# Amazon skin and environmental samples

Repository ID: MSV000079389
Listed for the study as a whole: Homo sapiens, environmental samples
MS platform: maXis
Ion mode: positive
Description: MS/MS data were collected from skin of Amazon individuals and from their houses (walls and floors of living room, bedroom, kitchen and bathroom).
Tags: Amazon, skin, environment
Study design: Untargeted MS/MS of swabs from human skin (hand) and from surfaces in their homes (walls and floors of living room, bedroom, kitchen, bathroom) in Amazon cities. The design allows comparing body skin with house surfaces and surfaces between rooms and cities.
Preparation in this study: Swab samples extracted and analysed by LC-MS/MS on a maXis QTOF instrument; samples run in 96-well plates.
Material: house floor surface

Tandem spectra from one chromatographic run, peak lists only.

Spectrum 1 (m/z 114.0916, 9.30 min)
M/Z,height
114.563,1374
114.464,364
114.091,9999
114.063,1109

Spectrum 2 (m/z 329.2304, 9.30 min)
M/Z,height
329.231,9999
327.379,430
327.251,722
327.215,814
327.088,476
313.212,860
313.168,614
310.345,722
306.080,507
296.193,983
295.181,1091
290.300,323
289.149,1029
289.055,722
285.117,1075
283.151,845
275.205,553
270.143,768
267.158,507
263.893,384
263.125,752
257.199,614
250.199,845
247.129,707
243.093,476
217.097,630
205.097,876
191.103,553
188.035,553
184.108,952
174.137,676
173.123,507
143.105,814
141.088,876
101.855,630
100.043,752

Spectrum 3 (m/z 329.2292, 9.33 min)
M/Z,height
329.230,9999
327.365,953
327.296,1144
327.224,1144
314.674,445
295.184,847
294.178,635
293.217,975
292.214,297
291.270,763
289.154,2013
286.899,1144
279.183,1250
277.204,699
274.111,890
267.152,995
265.238,699
263.890,763
235.894,1038
219.102,1165
218.120,1059
211.061,254
209.125,1271
206.163,784
185.110,1334
165.114,1398
135.082,720
117.097,1546
99.091,932
94.074,1208
90.977,572

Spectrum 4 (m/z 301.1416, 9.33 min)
M/Z,height
301.146,9999
299.181,2337
297.906,1255
287.226,1948
286.206,1601
283.184,2208
283.142,2121
267.160,2597
265.138,2424
260.860,2510
244.132,1775
242.120,1472
241.138,390
240.105,2121
231.106,2856
228.088,3029
223.131,2380
217.015,1775
203.109,2035
197.122,2424
187.112,1601
183.106,1732
149.131,2208
149.095,2380
143.062,736
123.088,2510
109.098,2553

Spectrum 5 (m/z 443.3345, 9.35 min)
M/Z,height
443.336,9999
441.813,284
441.354,724
441.331,468
440.506,468
429.173,348
428.358,319
425.347,405
409.346,255
407.430,390
405.410,206
400.275,298
395.224,412
393.286,482
383.277,270
382.900,312
378.366,291
366.378,227
353.222,369
317.003,277
315.204,482
307.305,348
301.237,305
299.160,660
291.204,348
275.169,298
271.170,298
253.090,220
251.159,270
218.079,305
217.085,426
206.115,277
199.181,263
195.031,426
161.131,334
109.102,397

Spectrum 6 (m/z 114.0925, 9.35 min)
M/Z,height
114.092,9999
102.986,354
97.085,1286
97.063,1254
85.076,1993

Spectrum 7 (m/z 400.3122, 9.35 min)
M/Z,height
400.312,9999
398.363,585
398.289,430
398.261,728
398.209,549
397.650,477
386.014,823
380.309,525
379.004,728
375.198,657
364.254,430
358.152,621
357.199,501
339.159,430
337.240,633
332.699,465
301.144,537
300.158,657
299.162,859
292.176,621
268.033,645
254.094,513
247.158,549
243.177,716
240.071,609
233.075,645
207.092,609
199.076,728
167.085,978
161.204,573
143.014,823
136.119,859
133.087,752
125.085,692
123.081,561
97.065,704

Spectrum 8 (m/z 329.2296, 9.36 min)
M/Z,height
329.229,9999
327.379,440
327.250,590
327.220,503
327.160,590
314.160,477
311.224,515
300.196,867
295.229,414
294.222,226
289.158,565
283.140,402
281.240,339
271.963,163
269.102,590
261.146,565
261.075,917
253.097,704
248.140,842
245.099,603
237.151,578
233.100,641
217.050,327
207.092,691
201.125,603
191.106,716
177.024,590
164.089,929
155.109,879
141.088,716
139.109,666
99.040,779

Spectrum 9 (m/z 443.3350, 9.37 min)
M/Z,height
443.334,9999
441.500,363
441.352,514
441.302,727
441.249,718
441.188,665
425.359,434
423.351,399
409.213,470
400.251,381
382.343,425
359.085,408
354.321,488
341.036,434
334.209,550
312.175,452
292.271,390
275.162,434
271.124,567
267.142,488
254.100,452
244.126,363
233.075,514
226.951,363
211.093,488
207.014,355
202.101,479
196.110,363
194.155,372
189.012,408
181.105,381
147.116,479
126.135,585
107.085,381
99.057,514
87.045,452

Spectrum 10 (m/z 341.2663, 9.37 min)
M/Z,height
341.269,9999
339.360,676
339.280,652
339.170,411
337.342,531
326.279,531
325.235,543
323.252,701
312.102,592
308.236,229
307.201,761
305.232,531
304.076,724
302.145,688
301.144,543
275.126,435
266.152,773
259.180,701
251.133,411
240.092,399
237.150,592
231.136,592
223.211,773
212.091,399
205.080,338
190.131,543
186.118,495
184.170,338
171.112,724
151.080,652
127.110,664
96.088,362

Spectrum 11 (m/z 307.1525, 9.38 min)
M/Z,height
307.153,9999
305.304,882
305.181,1640
305.138,2822
292.261,1041
291.248,1111
289.149,494
276.132,776
271.141,723
268.121,1269
267.025,759
265.157,547
248.181,670
243.158,1058
241.144,652
235.131,723
235.110,776
232.032,406
229.215,900
227.140,1041
220.077,529
217.150,1005
213.233,776
205.142,864
203.143,864
200.860,1058
187.112,864
169.048,829
168.114,670
161.098,1269
152.100,917
151.099,511
117.090,564
111.084,723
107.077,1463
90.975,1023

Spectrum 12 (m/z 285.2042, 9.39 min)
M/Z,height
285.201,9999
283.150,1357
283.113,969
279.911,886
267.145,1440
261.894,1440
257.135,1219
249.181,1163
248.130,1219
245.878,1717
244.148,997
241.162,1634
230.213,1662
226.117,1385
224.130,1025
223.865,1412
217.088,1136
215.136,1689
203.075,1274
191.106,1108
188.076,1136
184.135,859
184.049,859
173.097,1329
172.196,1551
163.090,526
160.118,1191
101.058,1357
99.053,1302
83.085,1440

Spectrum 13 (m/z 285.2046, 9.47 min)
M/Z,height
285.204,9999
283.153,1885
269.167,942
268.151,1196
267.159,506
256.894,965
251.184,322
246.140,1058
245.081,1494
243.090,873
237.132,1379
227.203,460
226.105,1149
223.146,782
219.059,1196
218.917,759
217.092,1218
208.137,782
203.109,1218
199.100,965
195.173,529
193.084,1770
192.874,965
185.005,1034
165.122,1356
154.068,1196
144.177,1011
113.096,1080
80.986,483
80.948,1448

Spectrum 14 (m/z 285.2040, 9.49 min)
M/Z,height
285.204,9999
283.152,2108
269.167,351
268.160,1171
267.155,1335
261.885,984
251.163,1545
250.155,1054
249.153,867
245.077,1451
240.234,937
225.149,1007
223.244,539
223.090,1007
219.971,1007
217.156,984
217.079,1030
209.116,1568
205.122,1218
199.114,773
195.181,1897
193.021,1007
186.218,890
186.102,984
169.085,1030
161.083,843
155.106,586
146.095,586
128.965,1124
117.095,1100
99.079,937
97.102,1639
82.944,1077
80.945,632

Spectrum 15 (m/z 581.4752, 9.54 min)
M/Z,height
581.476,9999
579.466,236
579.352,453
578.484,240
563.250,247
562.523,307
544.549,217
531.333,240
500.333,195
441.304,195
417.309,296
409.230,213
376.227,300
357.255,240
356.252,981
355.247,3396
349.201,210
341.224,195
337.112,210
335.183,213
328.220,210
327.212,535
311.323,202
307.152,240
302.149,198
295.855,217
282.191,221
267.266,206
254.097,251
199.215,254
169.121,236
165.163,251
164.922,446
155.087,206
142.934,195
124.089,206

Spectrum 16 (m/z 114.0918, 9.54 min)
M/Z,height
114.092,9999
96.084,1398

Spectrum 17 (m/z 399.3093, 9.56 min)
M/Z,height
399.311,9999
397.385,100
397.301,106
397.235,125
395.991,106
380.314,141
366.241,98
352.793,103
344.973,90
338.172,90
329.047,117
322.320,100
315.148,95
308.303,171
303.055,117
300.165,141
299.159,152
287.156,168
269.207,133
256.076,201
254.101,100
231.101,141
199.073,263
195.195,122
193.013,119
167.044,119
161.139,100
101.096,168
97.103,133
83.051,155

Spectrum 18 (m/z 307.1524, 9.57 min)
M/Z,height
307.151,9999
305.307,1027
305.211,913
305.154,1734
305.141,2854
291.837,479
291.253,3881
291.223,1050
291.165,342
289.133,867
287.122,1416
267.120,1324
265.138,1005
262.072,1278
251.124,1096
241.092,1096
239.092,1005
238.128,1689
238.082,731
220.063,1027
213.085,1416
207.132,822
205.129,1506
185.089,1005
183.136,708
151.100,2032
145.071,1233
141.162,1346
137.021,890
133.091,1005
123.114,890
109.065,822
89.060,1461
87.046,1210

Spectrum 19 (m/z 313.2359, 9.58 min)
M/Z,height
313.235,9999
311.172,335
309.855,204
307.766,204
299.208,388
298.308,316
295.233,224
294.179,362
293.207,487
277.180,401
275.206,237
273.145,316
270.278,263
254.126,250
254.104,507
253.129,184
243.090,237
232.190,349
209.111,368
201.046,303
199.044,355
195.140,322
189.130,421
189.108,303
187.112,408
173.123,335
166.123,408
163.110,474
147.119,388
141.982,250
121.102,329
106.075,447
100.081,342
95.084,454
83.060,322
80.954,381

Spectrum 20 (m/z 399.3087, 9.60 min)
M/Z,height
399.309,9999
397.381,104
397.307,91
397.220,154
397.167,104
394.454,109
383.367,99
381.380,129
380.341,114
379.391,104
370.955,111
363.211,94
360.096,147
339.222,129
329.219,116
313.202,99
307.194,144
300.172,202
300.134,106
299.163,660
268.170,99
267.152,104
254.101,126
246.046,94
243.096,111
240.148,114
217.078,137
206.149,142
203.183,144
199.072,271
158.963,126
154.103,172
147.010,132
141.105,116
137.100,109
121.069,149

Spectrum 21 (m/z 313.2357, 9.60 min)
M/Z,height
313.237,9999
311.173,496
311.160,280
311.151,359
309.197,200
279.234,188
278.195,394
277.188,365
272.130,354
271.170,211
254.097,325
254.059,200
251.165,125
245.047,308
228.073,308
225.009,251
211.122,160
211.102,456
204.011,194
196.110,274
194.152,228
187.096,285
175.091,297
172.094,422
169.124,302
150.099,257
141.093,262
117.957,331
101.062,411
80.948,217

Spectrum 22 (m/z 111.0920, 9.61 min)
M/Z,height
111.093,9999
109.015,941

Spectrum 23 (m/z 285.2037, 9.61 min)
M/Z,height
285.203,9999
283.231,1329
283.187,593
283.142,1329
282.856,552
269.105,1084
268.157,409
267.165,1084
249.134,1247
242.139,798
233.898,613
218.088,859
216.916,757
201.006,695
198.114,1369
190.143,511
185.119,1166
159.093,1084
140.075,1288
83.085,1247

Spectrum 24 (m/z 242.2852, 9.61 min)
M/Z,height
242.286,9999
225.140,995
224.151,1117
223.994,873
219.023,558
212.123,768
209.154,209
207.135,698
197.991,663
191.103,908
186.218,646
184.991,419
184.204,1135
183.104,663
181.086,768
180.084,1099
173.107,1082
142.155,908
100.109,1047

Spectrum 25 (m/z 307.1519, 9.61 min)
M/Z,height
307.154,9999
305.308,478
305.263,324
305.156,1262
304.322,529
294.284,461
292.204,751
291.721,239
291.254,2320
291.195,648
290.226,1041
289.180,631
289.150,529
267.198,922
263.096,904
259.059,597
255.211,580
251.096,478
249.115,751
241.039,631
239.053,563
215.127,939
213.248,1024
204.147,785
190.101,648
188.144,375
182.155,341
177.122,1058
172.097,853
165.056,1024
161.020,836
151.096,1843
148.089,751
141.161,887
124.082,990
91.056,1007

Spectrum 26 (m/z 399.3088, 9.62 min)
M/Z,height
399.309,9999
397.337,298
397.299,268
397.223,229
381.369,116
381.225,105
380.244,111
379.391,111
359.248,100
351.040,116
333.218,111
330.086,159
329.257,141
301.135,123
300.237,109
300.165,109
299.162,243
298.964,111
273.145,141
267.168,184
231.064,109
229.068,98
204.042,134
203.058,105
199.071,175
172.128,114
169.126,111
167.080,123
163.987,129
162.137,107
145.181,154
143.010,118
101.094,123
100.089,127
90.978,136
86.062,120

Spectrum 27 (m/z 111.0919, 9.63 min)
M/Z,height
111.093,9999
93.051,1993

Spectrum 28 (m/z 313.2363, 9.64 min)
M/Z,height
313.236,9999
311.308,180
311.260,260
311.224,202
311.188,209
311.148,119
308.726,169
294.209,184
267.185,151
267.123,177
255.138,180
255.106,159
254.091,144
245.112,249
239.151,188
229.125,141
226.123,213
205.035,188
201.063,209
189.116,159
181.121,224
175.083,162
174.087,180
173.029,169
172.206,155
163.001,155
136.052,137
127.114,245
110.064,202
107.083,159
95.090,249

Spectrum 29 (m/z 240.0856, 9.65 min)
M/Z,height
222.168,954
198.111,2634
194.077,458
186.221,1145
182.112,1565
177.125,2099
174.870,878
172.099,9999
170.136,1145
158.081,1832
142.155,611
140.072,2213
108.079,1985
100.077,3091

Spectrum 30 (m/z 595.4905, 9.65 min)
M/Z,height
595.489,9999
593.958,799
593.455,690
593.384,1218
592.688,396
592.354,418
584.946,646
564.452,477
551.409,565
511.275,734
463.485,462
373.218,396
366.272,638
359.874,609
339.240,601
335.190,411
328.712,558
326.312,470
302.215,455
297.200,448
295.185,440
279.197,579
267.178,455
265.096,484
262.232,425
261.252,623
227.914,499
227.219,448
186.126,455
185.132,455
175.133,418
153.093,425
143.931,403
142.937,1343
123.116,499
115.111,418

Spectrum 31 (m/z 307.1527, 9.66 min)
M/Z,height
307.152,9999
305.202,1161
305.170,2397
305.148,599
305.107,543
304.208,262
292.251,712
291.253,955
291.195,487
291.151,712
287.122,1067
286.116,674
270.150,787
263.167,393
252.146,955
247.249,1011
243.155,281
237.132,1048
213.094,1180
207.124,899
191.015,749
185.189,1067
178.028,955
175.036,1142
173.142,824
173.097,712
171.079,824
158.963,1011
151.098,1124
127.114,1030
123.079,992
121.106,543
107.965,1329
95.086,1199
90.067,1273

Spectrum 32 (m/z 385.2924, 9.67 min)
M/Z,height
385.292,9999
383.316,900
383.283,559
383.240,378
383.190,363
383.161,234
379.334,249
368.955,340
367.250,363
366.238,333
351.237,416
349.225,378
345.250,234
340.189,393
327.189,363
327.135,249
326.011,189
325.756,287
301.134,302
300.186,423
291.240,461
273.102,219
267.160,295
256.970,302
205.140,529
193.151,476
193.082,385
190.102,423
184.886,370
175.151,310
153.061,348
148.094,363
146.105,544
121.104,212
87.042,333
86.060,514

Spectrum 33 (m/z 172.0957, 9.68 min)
M/Z,height
172.099,9999
141.102,2856
87.042,3076

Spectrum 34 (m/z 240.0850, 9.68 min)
M/Z,height
240.083,5361
236.839,1319
223.136,2639
221.152,1319
205.131,1720
198.106,1639
195.101,1839
195.081,1360
186.221,2240
180.058,1920
177.083,3239
173.103,1600
172.096,9999
172.066,1720
158.080,1600
88.045,1960
86.060,1880

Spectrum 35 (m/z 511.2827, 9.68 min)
M/Z,height
511.287,2871
509.592,2346
509.401,1759
509.361,1882
508.580,2778
508.530,1698
493.416,2098
492.474,1636
492.410,1636
489.812,1543
469.379,1573
466.383,1789
409.206,2807
307.173,2221
298.343,2346
287.205,2160
283.188,3828
283.152,3364
281.172,1636
269.148,1605
268.157,3950
268.117,1698
267.159,9350
267.078,1636
265.274,2685
265.146,3396
264.265,4536
252.269,1821
243.155,1944
239.237,1914
222.135,1543
199.151,1882
172.100,1543
142.938,9999
130.088,2685
125.072,1605

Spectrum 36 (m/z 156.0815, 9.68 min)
M/Z,height
156.082,9999
122.975,907
115.962,752
111.055,265

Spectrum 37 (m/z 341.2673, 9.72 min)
M/Z,height
341.268,9999
339.333,277
339.160,642
324.075,584
323.145,701
309.203,540
307.226,642
302.146,467
301.132,423
287.176,496
286.173,686
285.198,263
284.185,657
275.120,627
269.758,204
240.087,598
230.141,745
223.194,759
217.068,642
207.141,657
203.067,671
198.086,292
172.097,555
151.119,627
139.109,686
124.082,832
123.081,934

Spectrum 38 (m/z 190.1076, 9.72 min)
M/Z,height
190.110,9999
175.120,1816
174.100,1125
174.074,1305
173.116,1611
173.076,2174
167.947,1943
150.107,895
150.090,1048
149.098,997
148.099,1432
147.952,1457
147.085,1432
131.956,511
130.086,5117
108.071,921
106.087,1100
104.011,1380
87.046,3964

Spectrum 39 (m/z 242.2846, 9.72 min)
M/Z,height
242.287,9999
226.021,389
225.156,732
225.117,2106
225.075,846
218.991,915
213.062,870
205.074,1190
202.093,1305
186.229,778
184.211,1739
183.098,1533
175.033,846
175.007,1373
173.099,1327
151.109,1465
143.069,1053
142.162,1030
135.124,1030
107.971,1533
100.109,961
99.077,595
97.067,892

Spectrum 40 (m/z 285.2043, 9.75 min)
M/Z,height
285.204,9999
283.197,626
283.154,718
274.694,825
265.135,855
261.885,809
257.034,565
251.209,1053
245.146,870
244.154,702
243.161,702
240.271,580
230.212,1084
227.141,916
224.130,1389
218.094,657
217.085,947
216.921,870
211.212,886
209.105,611
202.865,825
196.096,702
189.130,702
188.119,1038
182.102,1221
177.072,1175
126.054,1313
103.056,962
80.950,1038
